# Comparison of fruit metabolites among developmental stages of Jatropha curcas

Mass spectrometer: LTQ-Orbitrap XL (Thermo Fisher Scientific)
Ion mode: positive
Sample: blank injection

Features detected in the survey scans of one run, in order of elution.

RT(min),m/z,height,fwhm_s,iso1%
7.78,419.315,1.6e4,32,-
7.78,577.240,1.6e4,13,-
7.81,151.096,5.0e4,197,-
7.88,412.452,3.0e4,47,-
7.88,221.024,2.8e4,22,-
7.88,352.339,1.6e4,26,-
7.88,201.149,1.4e4,26,-
7.91,177.031,2.6e4,34,-
7.91,368.237,2.2e4,111,-
7.91,577.084,1.5e4,17,-
7.94,555.601,4.1e4,13,-
7.94,211.092,3.7e4,36,-
7.94,821.907,3.1e4,62,-
7.94,209.096,2.3e4,133,-
7.94,564.333,1.8e4,21,-
7.94,160.007,1.8e4,32,-
7.94,216.207,1.7e4,15,-
7.94,120.057,1.7e4,26,-
7.94,251.185,1.6e4,15,-
7.97,190.065,5.7e4,69,-
7.97,238.085,3.3e4,170,-
7.97,309.004,2.0e4,43,-
7.97,580.273,1.7e4,38,-
8.00,178.027,5.8e4,56,-
8.00,185.117,3.4e4,90,-
8.00,378.044,3.2e4,47,-
8.00,171.102,2.5e4,183,-
8.00,199.235,2.3e4,15,-
8.00,311.001,2.2e4,37,-
8.00,569.265,2.0e4,17,-
8.00,554.936,1.9e4,53,-
8.00,232.169,1.7e4,15,-
8.00,188.757,1.4e4,79,-
8.03,153.016,6.6e4,96,-
8.03,191.086,2.2e4,23,-
8.03,181.986,1.4e4,11,-
8.07,419.190,3.5e4,17,-
8.07,577.204,2.1e4,13,-
8.07,227.200,2.0e4,189,-
8.07,344.316,1.5e4,60,-
